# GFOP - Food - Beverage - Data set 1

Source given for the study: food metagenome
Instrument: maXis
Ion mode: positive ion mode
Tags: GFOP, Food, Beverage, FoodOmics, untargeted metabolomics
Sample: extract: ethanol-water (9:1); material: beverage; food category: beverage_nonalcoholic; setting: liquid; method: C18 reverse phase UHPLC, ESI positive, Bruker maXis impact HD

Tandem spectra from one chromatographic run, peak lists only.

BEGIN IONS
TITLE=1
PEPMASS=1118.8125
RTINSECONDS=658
89.061 4
133.087 11
166.090 2
177.113 6
188.106 2
210.118 2
221.139 2
245.226 9
263.237 18
283.176 2
307.263 100
308.265 22
309.277 6
351.289 2
369.301 3
371.227 2
965.555 6
966.553 2
1114.788 3
1115.284 3
END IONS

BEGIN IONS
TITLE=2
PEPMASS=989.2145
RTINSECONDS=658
89.060 3
95.086 2
133.087 11
163.149 2
165.092 3
177.112 7
195.123 2
221.138 2
239.150 3
245.227 7
263.237 12
307.263 100
308.266 24
309.275 6
327.202 2
351.292 2
482.316 2
613.340 2
657.370 4
701.398 3
702.401 2
831.548 2
963.623 7
964.623 4
987.700 3
989.211 39
END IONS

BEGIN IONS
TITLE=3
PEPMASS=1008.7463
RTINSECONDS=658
89.061 4
133.086 10
151.097 2
151.150 2
177.112 4
195.123 3
239.149 2
245.226 7
263.237 16
264.241 3
283.174 2
305.247 2
307.263 100
308.266 22
309.276 5
311.293 3
325.274 2
351.290 3
413.323 3
701.396 4
END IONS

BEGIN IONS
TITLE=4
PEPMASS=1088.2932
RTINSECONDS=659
89.061 4
109.102 2
133.087 12
177.112 6
221.141 2
245.226 11
263.237 16
264.239 3
307.263 100
308.267 23
309.276 6
333.281 2
351.289 4
369.298 3
921.527 3
1085.258 2
1085.752 2
END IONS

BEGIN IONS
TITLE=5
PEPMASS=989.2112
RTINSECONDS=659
89.061 4
123.118 3
133.087 12
151.098 2
165.091 3
177.111 7
195.122 4
239.152 2
245.227 7
263.237 17
264.239 3
307.264 100
308.267 21
309.275 6
311.291 2
351.292 3
413.328 3
613.332 2
657.367 7
701.393 5
963.627 8
964.623 4
965.618 2
987.701 5
989.210 39
END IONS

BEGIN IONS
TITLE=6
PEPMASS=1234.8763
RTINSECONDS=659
89.061 6
133.086 17
177.112 8
195.124 3
221.140 2
239.148 2
245.226 7
246.229 2
263.237 14
264.241 3
281.247 4
289.254 4
307.263 100
308.266 23
309.273 5
333.278 3
351.292 4
395.316 2
805.502 4
806.005 4
1230.850 2
1231.352 7
1231.852 4
1232.357 3
1234.876 3
END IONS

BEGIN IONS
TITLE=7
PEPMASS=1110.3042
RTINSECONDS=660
89.061 3
95.086 3
123.118 2
133.086 12
175.098 2
177.113 6
221.138 3
239.151 2
245.226 8
263.238 16
264.238 4
281.247 3
283.175 3
305.247 2
307.263 100
308.266 24
309.278 6
327.202 3
333.276 3
351.290 2
369.299 3
965.545 2
1106.770 4
1107.266 3
1107.771 2
END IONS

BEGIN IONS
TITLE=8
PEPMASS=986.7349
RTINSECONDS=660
89.062 4
109.102 3
133.086 14
151.098 2
165.092 4
177.113 5
195.122 3
239.146 2
245.227 10
263.237 17
264.241 4
281.247 3
305.249 2
307.263 100
308.266 27
309.277 6
335.293 2
351.288 3
413.328 3
569.314 2
613.343 2
657.370 5
701.402 4
963.623 8
964.626 3
END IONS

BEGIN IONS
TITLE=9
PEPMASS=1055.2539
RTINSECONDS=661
89.062 4
109.101 3
133.087 8
144.077 2
165.162 2
177.112 5
221.139 2
245.226 14
246.231 2
263.237 22
264.240 5
307.263 100
308.267 24
309.275 6
325.272 2
369.300 3
570.368 4
570.867 4
657.367 2
745.423 2
833.469 11
834.475 7
877.497 3
1055.251 70
END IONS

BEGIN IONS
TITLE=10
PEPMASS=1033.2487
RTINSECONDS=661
89.060 2
133.086 12
177.111 5
195.123 3
239.145 3
245.226 10
263.236 19
264.240 3
283.173 2
307.263 100
308.266 23
309.276 8
311.293 5
351.291 4
548.854 2
701.394 3
789.448 7
790.445 3
833.474 3
1031.721 2
1033.238 46
END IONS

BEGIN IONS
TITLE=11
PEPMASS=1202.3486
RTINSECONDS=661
89.060 4
133.086 14
161.133 2
175.098 2
177.112 10
195.121 2
239.150 2
245.227 7
263.237 14
264.239 3
281.247 5
289.252 3
307.263 100
308.266 20
309.274 4
333.275 2
351.290 4
761.478 3
1200.336 2
1200.840 3
1202.334 21
END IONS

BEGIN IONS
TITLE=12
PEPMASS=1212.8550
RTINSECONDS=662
89.061 4
131.072 2
133.086 17
177.113 8
195.124 2
239.149 2
245.225 7
263.237 13
264.241 2
281.249 4
283.176 2
289.253 4
307.263 100
308.267 23
309.273 4
333.278 3
351.289 4
395.315 2
439.343 2
783.491 3
783.995 3
914.600 2
1208.838 2
1209.338 8
1209.837 7
1210.335 4
1210.846 3
1212.864 2
END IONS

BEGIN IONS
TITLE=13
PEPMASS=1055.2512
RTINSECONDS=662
89.062 4
109.103 2
133.086 7
144.076 2
149.133 2
166.091 2
177.112 6
188.104 3
245.227 12
246.230 3
263.237 21
264.238 4
307.263 100
308.267 22
309.276 7
325.272 2
369.300 5
570.365 5
570.872 3
657.363 2
701.390 2
833.470 12
834.476 5
877.503 2
1007.656 2
1055.251 73
END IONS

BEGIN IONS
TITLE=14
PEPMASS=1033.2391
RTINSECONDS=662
89.061 3
133.086 11
177.112 6
195.122 3
221.141 2
245.226 10
246.226 2
263.237 16
264.239 3
289.250 2
307.263 100
308.265 22
309.275 8
311.294 4
325.274 3
351.290 2
369.301 3
657.368 2
789.444 7
790.452 3
1031.734 2
1033.238 45
END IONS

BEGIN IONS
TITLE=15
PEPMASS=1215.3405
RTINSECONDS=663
89.061 6
109.102 3
131.072 2
133.086 15
161.131 2
177.113 10
239.150 3
245.226 7
263.237 14
264.241 3
281.247 3
289.255 4
307.264 100
308.266 23
309.272 4
333.281 4
351.289 4
569.315 3
783.489 6
784.000 3
914.612 2
1212.346 2
1212.859 2
1213.368 3
1215.343 35
END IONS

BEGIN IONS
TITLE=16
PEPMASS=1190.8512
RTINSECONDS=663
89.061 5
133.087 16
175.095 2
177.113 8
195.124 3
221.140 2
239.149 3
245.227 6
263.235 14
264.239 2
281.246 3
289.255 3
305.248 2
307.263 100
308.266 21
309.275 4
333.278 3
345.280 2
351.290 5
363.291 2
439.338 2
761.473 2
761.979 2
1186.831 3
1187.330 10
1187.836 8
1188.328 5
END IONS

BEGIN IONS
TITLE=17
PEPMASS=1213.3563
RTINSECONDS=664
89.061 5
133.086 14
177.112 8
179.144 2
195.121 3
221.138 3
239.149 3
245.228 5
263.237 13
264.242 3
281.246 3
283.177 2
289.253 3
307.263 100
308.268 22
309.272 4
333.276 3
351.289 4
783.493 2
783.988 3
914.600 2
915.105 2
1209.334 4
1209.838 7
1210.346 5
1210.839 3
1213.369 2
END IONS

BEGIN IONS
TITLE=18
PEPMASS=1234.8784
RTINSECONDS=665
89.060 5
133.086 18
165.125 2
177.112 8
195.122 3
221.138 3
239.147 3
245.226 7
263.237 13
264.239 3
281.247 5
283.176 2
289.249 3
307.263 100
308.267 21
309.274 5
333.280 3
351.288 4
439.342 3
569.315 2
613.343 3
805.504 3
806.005 4
1230.853 3
1231.355 8
1231.864 7
1232.361 4
1232.849 3
END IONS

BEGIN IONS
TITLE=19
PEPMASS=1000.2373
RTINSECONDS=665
89.059 3
133.087 16
151.098 2
165.092 2
177.113 6
195.122 2
239.147 3
245.228 8
263.238 11
281.244 2
283.261 2
307.263 100
308.266 20
309.274 7
311.296 7
333.277 2
351.290 2
701.386 2
745.418 3
996.709 2
END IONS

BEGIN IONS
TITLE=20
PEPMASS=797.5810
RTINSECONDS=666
81.072 3
89.061 11
121.102 5
133.087 16
144.079 4
163.148 4
165.091 3
165.125 3
175.149 4
177.112 10
193.160 4
195.121 4
239.149 4
245.226 12
263.239 12
307.263 100
308.267 21
309.275 9
515.319 6
515.821 3
525.285 5
655.444 5
655.939 7
701.387 16
702.401 6
745.421 12
746.420 6
797.573 51
END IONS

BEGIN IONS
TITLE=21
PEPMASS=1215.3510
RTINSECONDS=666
89.061 4
133.086 15
177.112 8
195.123 3
221.139 2
239.150 2
245.225 7
246.231 2
263.238 15
264.240 3
281.249 3
289.250 3
307.263 100
308.266 23
309.274 4
351.289 5
439.342 2
569.316 3
783.491 4
783.991 4
914.602 2
915.107 3
1212.362 2
1212.868 3
1213.367 2
1215.342 37
END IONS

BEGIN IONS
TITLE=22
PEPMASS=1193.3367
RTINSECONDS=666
89.061 5
133.086 15
177.112 7
195.121 2
245.226 8
263.237 13
264.241 3
281.247 3
289.253 3
307.263 100
308.266 21
309.273 5
333.279 2
351.288 4
761.477 4
761.980 3
1190.854 2
1191.355 2
1193.329 28
END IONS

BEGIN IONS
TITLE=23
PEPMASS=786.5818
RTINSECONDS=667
89.061 13
95.086 5
109.099 5
123.116 5
133.088 24
137.134 6
144.077 5
149.134 4
151.146 4
165.092 5
166.092 4
177.113 9
184.073 9
195.121 6
239.145 8
245.224 10
263.237 15
264.239 6
307.262 100
308.267 32
309.276 5
701.397 27
702.401 11
745.417 22
746.422 10
784.213 8
784.537 11
784.869 11
END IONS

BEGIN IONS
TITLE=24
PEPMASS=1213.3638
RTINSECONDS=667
89.060 6
133.086 19
165.126 2
175.098 3
177.112 10
193.159 2
221.139 3
239.146 2
245.226 8
263.237 15
264.241 3
281.249 4
289.256 3
307.263 100
308.267 22
309.273 5
333.279 4
351.291 4
783.493 4
783.992 3
914.611 2
1209.347 5
1209.843 10
1210.339 6
1210.836 2
END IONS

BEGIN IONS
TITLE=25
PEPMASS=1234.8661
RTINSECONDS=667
89.062 4
133.086 17
177.113 9
179.144 3
195.123 3
239.149 3
245.226 6
263.236 13
264.243 3
281.248 3
289.254 2
307.264 100
308.266 22
309.273 6
333.278 3
351.290 5
395.317 2
569.314 3
613.336 3
657.363 2
805.508 3
806.003 4
1230.848 3
1231.355 10
1231.854 8
1232.358 6
1232.881 2
1234.871 2
END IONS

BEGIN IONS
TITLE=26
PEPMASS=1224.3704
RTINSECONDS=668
89.060 5
125.133 3
133.086 21
175.096 3
177.113 13
195.122 5
221.137 3
239.151 2
245.227 10
263.237 17
264.237 3
281.248 5
283.176 2
289.253 4
307.264 100
308.267 24
309.275 5
327.200 2
333.281 4
345.279 3
351.289 5
439.341 3
569.312 2
783.493 3
783.991 4
1221.862 3
1222.345 3
1222.842 3
END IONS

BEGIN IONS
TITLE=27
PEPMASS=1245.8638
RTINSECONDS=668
89.061 6
133.086 28
147.118 3
177.112 12
193.158 3
221.137 4
239.144 2
245.227 8
263.236 19
264.239 5
281.248 7
283.173 2
289.251 3
307.263 100
308.266 22
309.276 5
327.198 2
333.280 4
345.278 2
351.288 4
371.225 2
439.342 2
525.291 3
613.341 3
805.503 7
806.010 5
1243.878 3
1245.859 35
END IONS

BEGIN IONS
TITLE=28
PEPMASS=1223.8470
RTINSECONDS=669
89.062 3
109.102 3
133.086 22
163.148 2
165.165 2
177.113 12
179.145 2
195.123 2
221.138 5
239.148 3
245.226 8
246.229 3
263.236 16
264.242 3
281.248 6
283.173 2
289.250 4
307.263 100
308.267 21
309.276 4
327.199 2
333.281 2
351.290 3
783.491 4
783.988 5
784.499 2
1221.858 4
1223.844 29
END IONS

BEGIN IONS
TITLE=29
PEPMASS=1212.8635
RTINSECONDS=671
89.060 4
123.119 2
133.086 16
161.131 2
177.113 6
221.138 3
239.147 3
245.227 8
263.237 14
264.242 3
281.248 4
283.174 2
289.255 4
307.263 100
308.266 19
309.273 5
333.277 3
351.290 4
783.495 4
784.495 2
914.605 2
1208.844 5
1209.346 11
1209.845 9
1210.347 7
1210.844 3
1212.871 2
END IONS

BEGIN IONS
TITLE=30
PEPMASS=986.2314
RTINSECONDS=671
89.061 4
133.087 11
151.093 2
151.152 2
177.111 5
239.149 3
245.227 13
246.230 2
263.238 12
264.244 2
281.243 3
283.176 2
283.261 2
307.264 100
308.265 27
309.275 8
413.331 3
613.339 4
657.364 4
699.462 3
701.388 3
702.390 2
963.622 18
964.629 8
965.633 3
END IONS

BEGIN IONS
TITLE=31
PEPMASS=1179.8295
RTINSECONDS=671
89.060 4
95.088 2
133.087 14
149.132 2
177.112 9
195.121 2
221.139 2
239.149 3
245.228 8
263.237 15
264.237 3
281.247 3
289.254 3
307.263 100
308.266 20
309.274 4
333.281 3
351.287 5
739.467 3
739.975 2
1177.831 4
1178.324 5
1179.821 21
END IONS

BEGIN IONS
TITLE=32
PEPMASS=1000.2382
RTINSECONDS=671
89.061 8
97.103 3
133.088 15
165.092 6
165.166 4
166.090 3
177.114 7
188.103 4
195.122 4
207.176 3
221.139 4
245.227 10
246.228 4
263.237 13
264.236 4
283.257 3
307.263 100
308.266 25
309.279 9
311.296 7
325.276 3
327.202 4
335.290 3
351.290 4
745.416 6
746.413 3
997.209 3
997.668 3
END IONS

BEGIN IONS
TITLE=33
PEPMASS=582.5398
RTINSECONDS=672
165.091 17
166.096 3
176.082 3
177.092 4
189.086 3
190.100 3
191.104 3
203.108 7
204.110 3
316.239 69
317.217 4
317.244 17
357.281 4
582.538 100
END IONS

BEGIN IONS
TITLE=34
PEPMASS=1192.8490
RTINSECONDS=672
89.061 3
133.086 16
177.113 7
195.124 2
221.136 2
245.227 7
263.236 13
264.241 2
281.247 5
307.263 100
308.267 19
309.272 5
351.288 3
439.343 2
761.478 3
761.982 3
1188.843 3
END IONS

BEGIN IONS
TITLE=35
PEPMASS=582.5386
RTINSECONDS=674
164.088 3
165.092 15
166.098 3
175.072 3
176.081 3
177.093 4
189.093 8
190.101 3
191.106 3
203.112 4
316.241 62
317.243 22
318.242 4
357.280 3
582.537 100
END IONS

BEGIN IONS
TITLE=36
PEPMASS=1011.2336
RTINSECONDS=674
89.060 4
95.087 3
109.101 3
133.087 11
155.104 2
161.133 3
177.112 7
239.148 2
245.227 12
246.232 3
263.236 22
264.242 4
289.250 2
307.263 100
308.269 20
309.279 7
311.297 4
351.287 2
526.339 4
701.390 2
745.420 8
746.423 4
789.446 4
1007.652 4
1008.654 4
1009.698 4
1011.225 66
END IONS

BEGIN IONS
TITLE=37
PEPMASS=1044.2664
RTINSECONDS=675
89.061 5
109.102 3
133.087 9
137.132 2
177.112 5
195.126 2
245.225 12
263.237 19
264.242 5
307.264 100
308.268 23
309.279 7
333.279 2
341.232 2
351.291 3
369.296 2
439.342 2
570.365 3
701.391 2
833.467 8
834.483 2
877.498 2
1040.720 4
1041.211 3
1041.729 3
END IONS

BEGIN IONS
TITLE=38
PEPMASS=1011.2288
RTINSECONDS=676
89.061 3
95.085 3
109.102 3
123.117 3
133.086 13
149.134 3
163.147 3
177.113 6
179.181 3
245.225 11
263.237 18
264.240 4
307.263 100
308.265 23
309.274 6
311.298 3
325.276 3
351.289 3
526.348 3
745.419 9
746.411 4
789.449 3
919.601 3
963.607 3
1007.658 3
1008.672 4
1009.689 4
1011.224 75
END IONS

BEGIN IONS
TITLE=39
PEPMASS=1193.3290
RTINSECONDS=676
89.060 2
133.086 14
144.077 2
163.147 2
165.127 2
177.112 7
245.227 7
263.237 14
264.237 2
281.248 5
289.255 4
307.263 100
308.267 21
309.273 4
333.280 3
351.288 4
525.284 3
761.475 3
761.974 2
893.086 2
1190.850 2
1193.329 35
END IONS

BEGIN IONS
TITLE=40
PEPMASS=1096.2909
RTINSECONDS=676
133.086 8
135.118 2
161.131 2
177.113 4
245.225 8
246.232 3
263.236 20
264.245 4
281.246 3
283.180 2
307.263 100
308.267 26
309.278 7
327.199 2
333.283 2
351.291 4
369.299 5
614.390 5
833.469 3
921.519 5
922.537 3
1092.274 3
1092.768 5
1093.272 5
END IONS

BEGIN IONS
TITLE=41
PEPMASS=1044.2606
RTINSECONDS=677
89.061 4
95.085 2
109.102 2
121.104 2
133.086 11
137.132 3
163.150 2
165.127 3
177.115 5
188.102 2
245.227 11
246.229 2
263.238 19
264.238 4
289.251 3
307.263 100
308.265 20
309.275 5
311.295 3
351.291 3
369.298 3
833.469 7
834.473 3
877.498 3
1040.721 5
1041.225 2
1041.733 3
END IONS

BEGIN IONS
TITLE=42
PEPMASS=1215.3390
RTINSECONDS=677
81.072 2
89.060 3
95.089 2
133.086 17
175.150 3
177.112 9
179.142 2
189.164 3
195.124 3
245.226 8
246.230 3
263.237 18
264.241 3
281.247 4
289.254 3
307.263 100
308.267 26
309.271 5
310.283 2
351.290 5
525.292 2
611.414 3
783.490 5
783.993 4
915.103 3
1212.349 3
1212.871 3
1215.342 41
END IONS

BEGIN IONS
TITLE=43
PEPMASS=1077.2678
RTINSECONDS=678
89.061 2
95.084 4
109.102 3
133.086 5
137.133 3
144.078 3
147.116 2
161.132 3
166.091 2
177.112 4
188.103 5
245.226 17
263.237 33
264.239 3
281.244 2
307.263 100
308.268 20
309.276 5
369.295 4
592.383 4
592.885 4
657.360 2
745.424 3
789.441 5
877.497 10
878.499 4
921.530 4
1077.264 99
END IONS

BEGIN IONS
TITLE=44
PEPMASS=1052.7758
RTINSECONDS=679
89.061 3
133.086 8
175.146 2
177.112 3
179.178 3
245.228 13
263.237 24
264.239 5
307.263 100
308.267 22
309.277 6
351.287 2
369.302 3
570.366 7
570.874 3
657.367 3
701.387 2
745.419 2
789.450 2
833.474 15
834.476 6
877.496 3
963.625 2
END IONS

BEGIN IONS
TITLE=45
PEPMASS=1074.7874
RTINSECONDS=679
95.086 3
97.102 3
123.118 3
133.088 8
149.132 3
151.147 3
161.131 3
165.091 3
165.163 3
177.114 6
179.179 3
221.139 3
245.226 13
263.236 25
264.241 4
289.252 3
307.263 100
308.268 27
309.278 9
369.300 7
592.380 6
592.885 4
745.418 3
789.448 3
877.495 10
878.504 3
1070.751 3
1071.255 3
END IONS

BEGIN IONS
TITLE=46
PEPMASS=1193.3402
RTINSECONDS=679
89.060 3
97.103 3
111.117 3
133.086 14
177.112 6
195.123 3
245.227 6
263.238 11
264.240 3
281.247 5
289.253 4
307.263 100
308.267 17
309.274 5
333.277 2
345.282 2
351.289 4
569.319 2
761.482 4
761.972 2
892.589 2
893.599 2
1190.847 2
1193.332 37
END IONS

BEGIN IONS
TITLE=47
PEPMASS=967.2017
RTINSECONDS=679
89.061 6
95.085 5
109.103 4
133.087 8
149.136 3
151.096 7
151.147 6
165.095 4
177.112 8
191.141 3
193.159 3
239.149 3
245.228 7
263.241 12
264.241 4
307.263 100
308.269 17
309.190 3
309.273 8
333.282 3
335.292 3
351.289 4
613.342 5
657.370 4
919.590 9
920.609 7
965.692 7
967.199 63
END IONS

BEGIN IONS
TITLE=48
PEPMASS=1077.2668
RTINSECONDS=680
89.061 3
95.085 2
133.087 7
137.137 2
165.128 2
177.113 2
188.102 3
210.116 2
245.225 13
246.233 3
263.237 22
264.240 5
281.247 2
307.263 85
308.266 14
309.273 7
310.279 2
351.290 2
369.300 6
548.356 2
592.378 5
592.887 2
745.418 2
877.498 9
878.485 3
921.523 3
928.143 3
1077.263 100
END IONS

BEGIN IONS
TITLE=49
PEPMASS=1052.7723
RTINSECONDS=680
89.061 3
109.101 3
133.086 9
144.077 2
166.090 2
177.111 4
188.106 3
245.225 15
263.237 21
264.240 4
281.247 4
307.263 100
308.267 19
309.276 6
369.302 4
570.366 7
570.872 3
701.387 2
833.473 15
834.468 6
835.469 2
877.495 2
878.500 2
END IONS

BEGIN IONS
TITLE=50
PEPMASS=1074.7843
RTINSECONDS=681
89.061 5
109.101 3
133.087 8
166.088 3
175.148 2
177.111 5
179.181 2
245.228 13
246.229 3
263.238 22
264.241 6
281.250 5
307.264 100
308.267 22
309.276 7
351.294 3
369.301 3
370.306 2
548.352 3
592.379 5
593.384 2
701.388 2
745.420 3
789.445 4
877.499 11
878.498 5
921.549 2
1070.759 3
END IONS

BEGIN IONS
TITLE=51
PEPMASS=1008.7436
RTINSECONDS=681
95.086 4
109.102 3
133.086 9
163.145 3
177.113 6
179.179 3
188.104 4
195.123 4
239.151 3
245.228 13
246.232 3
263.236 24
264.244 5
283.266 3
307.263 100
308.268 16
309.277 5
311.292 3
325.273 4
369.303 6
526.345 4
526.850 4
701.392 3
745.419 11
746.427 5
789.451 4
862.103 2
919.591 3
END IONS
